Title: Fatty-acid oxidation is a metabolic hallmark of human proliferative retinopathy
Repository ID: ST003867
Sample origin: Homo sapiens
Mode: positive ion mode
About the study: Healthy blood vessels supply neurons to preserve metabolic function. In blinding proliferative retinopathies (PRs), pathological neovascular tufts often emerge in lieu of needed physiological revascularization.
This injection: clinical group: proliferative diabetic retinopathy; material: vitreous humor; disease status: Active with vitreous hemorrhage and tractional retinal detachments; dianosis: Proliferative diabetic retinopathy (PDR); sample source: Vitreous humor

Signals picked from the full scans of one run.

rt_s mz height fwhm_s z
117 320.207 2.7e5 8 -
117 173.096 1.8e5 5 -
117 204.123 1.6e5 5 -
117 81.033 1.6e5 2 -
117 375.201 1.5e5 3 -
117 108.058 1.2e5 3 -
117 414.247 1.1e5 3 -
117 584.400 8.9e5 3 1
117 105.070 3.1e5 5 -
117 446.254 2.7e5 5 -
117 245.175 2.4e5 4 -
117 367.201 2.2e5 3 -
117 186.185 1.7e5 6 -
117 86.060 1.6e5 6 -
117 192.102 1.3e5 3 -
117 371.101 1.2e5 6 -
118 211.169 9.8e5 4 1
118 227.164 6.1e5 4 -
118 175.148 5.7e5 4 -
118 163.148 5.6e5 4 -
118 450.233 5.3e5 2 -
118 494.192 3.5e5 8 -
118 181.159 3.5e5 4 -
118 254.211 2.8e5 5 -
118 252.144 2.5e5 4 -
118 437.206 2.3e5 7 -
118 170.154 2.2e5 3 -
118 261.242 1.9e5 3 -
118 321.315 1.9e5 4 -
118 272.222 1.7e5 4 -
118 508.311 1.5e5 4 -
118 242.175 1.5e5 4 -
118 526.431 1.5e5 8 -
118 131.085 1.4e5 3 -
118 514.316 1.3e5 4 -
118 259.118 1.3e5 6 -
118 381.189 1.0e5 8 -
118 239.128 1.4e6 6 1
118 387.180 1.2e6 3 1
118 383.327 1.1e6 4 1
118 173.132 1.1e6 4 1
118 193.159 9.6e5 4 1
118 237.185 7.6e5 4 1
118 450.269 4.5e5 5 -
118 247.227 4.4e5 5 -
118 273.133 3.1e5 4 -
118 431.384 2.5e5 3 -
118 224.164 2.3e5 4 -
118 267.123 2.3e5 4 -
118 404.207 2.2e5 3 -
118 312.326 1.9e5 2 -
118 359.206 1.8e5 4 -
118 200.201 1.6e5 4 -
118 94.065 1.4e5 6 -
118 301.089 1.2e5 4 -
118 326.121 1.1e5 5 -
119 295.227 7.9e5 3 1
119 218.117 5.7e5 6 -
119 234.133 3.8e5 4 -
119 313.237 3.4e5 3 -
119 190.123 2.9e5 5 -
119 381.217 2.7e5 6 -
119 310.310 2.6e5 3 -
119 315.180 2.4e5 4 -
119 331.248 2.2e5 3 -
119 408.308 1.7e5 3 -
119 443.276 1.6e5 3 -
119 353.230 1.5e5 3 -
119 130.086 1.4e5 13 -
119 162.128 1.3e5 3 -
119 478.197 1.6e6 5 1
119 269.128 7.3e5 4 1
119 329.157 3.6e5 4 -
119 332.206 2.7e5 5 -
119 401.337 2.7e5 3 -
119 289.164 2.0e5 2 -
119 355.295 1.2e5 3 -
119 212.136 1.1e5 5 -
120 336.201 9.3e5 6 1
120 279.019 8.0e5 3 -
120 282.279 5.5e5 3 -
120 284.295 5.1e5 4 -
120 324.201 2.8e5 3 -
120 361.331 2.5e5 3 -
120 378.358 2.0e5 3 -
120 341.157 1.7e5 4 -
120 500.179 1.1e5 4 -
120 306.191 9.9e4 3 -
120 327.264 1.1e6 4 1
120 431.315 5.8e5 3 1
120 399.322 5.5e5 4 1
120 347.315 4.7e5 3 -
120 256.118 3.4e5 3 -
120 292.175 3.1e5 7 -
120 524.239 2.9e5 3 -
120 396.259 2.4e5 3 -
120 605.237 1.5e5 2 -
120 271.108 1.1e5 3 -
120 369.263 1.1e5 2 -
121 625.265 8.1e5 6 1
121 617.216 7.6e5 4 1
121 325.118 5.0e5 6 -
121 364.342 2.9e5 3 -
121 582.246 2.7e5 3 -
121 212.201 2.6e5 4 -
121 492.213 2.6e5 4 -
121 364.233 2.3e5 4 -
121 455.171 1.7e5 2 -
121 395.363 1.6e5 2 -
121 200.972 1.4e5 5 -
121 597.234 1.2e5 7 -
121 404.300 1.1e5 3 -
121 373.201 1.0e6 3 1
121 333.300 9.7e5 3 1
121 223.988 9.2e5 17 -
121 97.101 8.3e5 4 -
121 599.250 7.9e5 5 1
121 80.049 7.2e5 3 -
121 118.086 6.1e5 3 -
121 350.326 5.3e5 3 -
121 393.207 4.5e5 3 -
121 595.255 3.8e5 4 -
121 101.096 3.7e5 4 -
121 229.120 3.4e5 3 -
121 628.426 3.0e5 3 -
121 82.065 3.0e5 3 -
121 339.974 2.9e5 2 -
121 208.191 2.9e5 3 -
121 581.239 2.6e5 6 -
121 182.962 1.9e5 12 -
121 508.436 1.1e5 2 -
122 319.284 1.6e6 3 1
122 352.321 1.1e6 4 1
122 256.263 8.5e5 3 1
122 149.060 7.9e5 4 -
122 448.233 7.9e5 3 -
122 336.310 7.2e5 2 -
122 348.201 5.3e5 4 -
122 331.175 3.7e5 4 -
122 151.096 3.0e5 9 -
122 448.187 2.2e5 4 -
122 228.232 7.4e5 5 -
122 255.122 6.2e5 4 -
122 188.128 4.9e5 4 -
122 142.123 3.8e5 6 -
122 306.155 3.5e5 7 -
122 283.118 2.6e5 4 -
122 152.107 2.3e5 4 -
122 627.245 1.6e5 6 -
122 635.158 1.4e5 6 -
123 109.065 1.5e6 4 -
123 420.192 1.3e6 3 1
123 227.128 1.3e6 4 -
123 165.091 1.2e6 4 -
123 125.060 1.1e6 4 -
123 304.175 1.1e6 3 -
123 253.143 6.8e5 4 -
123 287.149 6.1e5 3 -
123 631.276 5.6e5 4 1
123 345.274 5.2e5 3 -
123 371.123 5.2e5 3 -
123 243.123 4.0e5 15 -
123 265.143 3.9e5 3 -
123 153.055 3.9e5 4 -
123 257.138 3.7e5 3 -
123 450.202 3.7e5 3 -
123 245.138 3.7e5 4 -
123 326.305 3.6e5 3 -
123 205.122 3.5e5 3 -
123 166.086 3.5e5 3 -
123 285.123 3.4e5 4 -
123 187.096 3.3e5 8 -
123 271.154 3.2e5 8 -
123 313.164 3.1e5 6 -
123 237.112 2.9e5 5 -
123 297.133 2.9e5 8 -
123 227.091 2.9e5 4 -
123 221.117 2.8e5 8 -
123 432.192 2.6e5 5 -
123 464.218 2.6e5 3 -
123 271.081 2.5e5 3 -
123 406.243 2.4e5 3 -
123 357.191 2.3e5 4 -
123 197.081 2.2e5 6 -
123 285.133 2.1e5 5 -
123 615.245 2.1e5 3 -
123 271.118 1.4e5 6 -
123 233.117 1.4e5 3 -
123 111.080 1.6e6 4 -
123 200.201 1.5e6 3 -
123 179.106 1.4e6 3 1
123 95.085 1.2e6 3 -
123 167.107 1.2e6 4 1
123 139.112 1.2e6 3 -
123 101.060 1.2e6 3 -
123 343.259 1.1e6 2 -
123 163.133 1.1e6 5 -
123 127.075 9.6e5 3 -
123 125.096 9.5e5 4 -
123 361.139 9.2e5 3 -
123 255.113 9.1e5 4 -
123 211.133 8.8e5 8 -
123 267.159 8.7e5 4 -
123 380.337 8.7e5 2 -
123 181.122 8.6e5 3 -
123 375.155 8.6e5 3 -
123 193.122 8.1e5 4 -
123 171.101 8.0e5 8 -
123 424.363 8.0e5 3 -
123 254.211 7.9e5 3 -
123 438.379 7.8e5 3 -
123 452.394 7.6e5 2 -
123 363.310 7.4e5 2 -
123 329.149 7.1e5 3 -
123 209.117 7.0e5 4 -
123 197.117 6.9e5 4 -
123 131.070 6.7e5 6 -
123 172.169 6.6e5 3 -
123 283.154 6.6e5 4 -
123 372.347 6.5e5 2 -
123 251.128 6.5e5 3 -
123 135.117 6.4e5 3 -
123 99.080 6.3e5 10 -
123 151.112 6.3e5 4 -
123 223.133 6.2e5 4 -
123 195.101 6.2e5 9 -
123 331.129 6.2e5 3 -
123 181.086 6.1e5 3 -
123 299.139 6.1e5 3 -
123 151.075 6.1e5 4 -
123 296.258 6.0e5 3 -
123 466.410 5.9e5 2 -
123 235.190 5.8e5 2 -
123 155.070 5.7e5 4 -
123 213.112 5.7e5 4 -
123 408.368 5.7e5 2 -
123 317.113 5.6e5 3 -
123 468.213 5.4e5 3 -
123 133.101 5.4e5 3 -
123 269.138 5.3e5 4 -
123 179.143 5.3e5 3 -
123 394.352 5.0e5 3 -
123 149.096 5.0e5 4 -
123 418.176 5.0e5 3 -
123 185.081 5.0e5 6 -
123 107.070 5.0e5 4 -
123 177.127 4.9e5 3 -
123 482.228 4.9e5 2 -
123 155.047 4.9e5 3 -
123 377.326 4.8e5 3 -
123 466.198 4.8e5 3 -
123 81.070 4.8e5 3 -
123 208.169 4.8e5 3 -
123 465.190 4.7e5 2 -
123 241.143 4.6e5 3 -
123 237.148 4.6e5 4 -
123 398.093 4.5e5 2 -
123 184.169 4.5e5 2 -
123 464.181 4.4e5 3 -
123 207.138 4.3e5 4 -
123 299.149 4.3e5 3 -
123 163.112 4.3e5 3 -
123 493.145 4.2e5 2 -
123 251.164 4.2e5 3 -
123 167.070 4.1e5 5 -
123 436.186 4.1e5 3 -
123 294.243 4.1e5 3 -
123 147.117 4.1e5 4 -
123 149.132 3.9e5 3 -
123 111.044 3.9e5 18 -
123 182.081 3.8e5 3 -
123 496.208 3.8e5 2 -
123 165.127 3.6e5 3 -
123 391.341 3.6e5 3 -
123 422.384 3.6e5 3 -
123 297.170 3.6e5 3 -
123 177.091 3.6e5 3 -
123 272.222 3.5e5 2 -
123 345.144 3.5e5 4 -
123 178.086 3.5e5 4 -
123 191.106 3.5e5 4 -
123 611.250 3.4e5 4 -
123 83.049 3.4e5 4 -
123 482.192 3.4e5 3 -
123 201.112 3.4e5 4 -
123 129.091 3.4e5 4 -
123 153.127 3.3e5 3 -
123 161.132 3.3e5 3 -
123 475.171 3.3e5 2 -
123 333.144 3.2e5 3 -
123 137.060 3.2e5 6 -
123 175.112 3.2e5 3 -
123 673.287 3.2e5 3 -
123 224.092 3.2e5 6 -
123 235.133 3.2e5 4 -
123 249.148 3.1e5 3 -
123 347.123 3.1e5 5 -
123 307.190 3.1e5 3 -
123 113.096 3.0e5 3 -
123 309.169 3.0e5 3 -
123 325.201 3.0e5 4 -
123 323.185 3.0e5 4 -
123 350.217 3.0e5 3 -
123 389.170 3.0e5 2 -
123 159.117 2.9e5 3 -
123 363.216 2.9e5 2 -
123 301.089 2.9e5 2 -
123 83.085 2.9e5 4 -
123 377.134 2.9e5 3 -
123 180.102 2.9e5 3 -
123 311.185 2.9e5 3 -
123 429.129 2.8e5 2 -
123 295.154 2.8e5 3 -
123 93.070 2.8e5 4 -
123 293.175 2.8e5 4 -
123 327.180 2.8e5 3 -
123 186.185 2.7e5 3 -
123 339.180 2.7e5 3 -
123 480.213 2.7e5 3 -
123 297.123 2.6e5 3 -
123 143.107 2.6e5 6 -
123 151.148 2.6e5 2 -
123 219.138 2.6e5 3 -
123 217.162 2.6e5 3 -
123 303.134 2.5e5 3 -
123 186.149 2.5e5 3 -
123 368.316 2.5e5 2 -
123 510.224 2.5e5 3 -
123 405.357 2.4e5 2 -
123 295.190 2.4e5 4 -
123 350.305 2.4e5 3 -
123 431.206 2.4e5 4 -
123 311.149 2.2e5 7 -
123 154.086 2.2e5 3 -
123 157.122 2.2e5 4 -
123 128.107 2.1e5 13 -
123 173.117 2.1e5 4 -
123 71.049 2.1e5 4 -
123 325.164 2.0e5 4 -
123 277.180 2.0e5 3 -
123 528.234 2.0e5 2 -
123 213.148 1.9e5 3 -
123 210.149 1.9e5 3 -
123 233.153 1.8e5 2 -
123 223.096 1.7e5 7 -
123 189.127 1.7e5 5 -
123 647.271 1.5e5 3 -
124 212.164 1.6e6 2 -
124 526.431 1.5e6 3 1
124 242.211 1.2e6 3 -
124 482.405 1.1e6 3 1
124 232.191 1.1e6 3 -
124 200.164 1.0e6 3 -
124 570.457 1.0e6 3 1
124 198.149 9.5e5 3 -
124 540.447 8.6e5 4 1
124 496.420 8.3e5 3 1
124 468.389 6.8e5 3 -
124 356.352 6.7e5 2 -
124 233.190 6.5e5 2 -
124 258.206 6.5e5 3 -
124 584.473 6.4e5 3 1
124 181.026 6.3e5 3 -
124 383.093 6.2e5 2 -
124 272.258 5.7e5 2 -
124 512.416 5.6e5 3 -
124 198.076 5.2e5 3 -
124 185.030 5.0e5 3 -
124 357.279 4.9e5 2 -
124 183.138 4.9e5 3 -
124 167.020 4.6e5 4 -
124 229.180 4.5e5 2 -
124 152.071 4.4e5 4 -
124 628.499 3.9e5 3 -
124 197.154 3.8e5 3 -
124 240.196 3.8e5 2 -
124 218.154 3.8e5 2 -
124 365.134 3.6e5 3 -
124 313.154 3.6e5 3 -
124 161.096 3.5e5 4 -
124 230.175 3.4e5 2 -
124 242.175 3.3e5 3 -
124 256.097 3.0e5 2 -
124 85.065 2.9e5 5 -
124 227.164 2.9e5 5 -
124 510.436 2.9e5 2 -
124 356.097 2.7e5 2 -
124 95.049 2.7e5 4 -
124 514.218 2.6e5 2 -
124 196.060 2.5e5 3 -
124 167.143 2.5e5 3 -
124 227.212 2.4e5 2 -
124 283.079 2.3e5 2 -
124 210.185 2.2e5 3 -
124 180.174 2.1e5 2 -
124 212.092 2.1e5 3 -
124 207.101 2.1e5 9 -
124 379.150 1.9e5 3 -
124 216.196 1.9e5 3 -
124 293.211 1.9e5 6 -
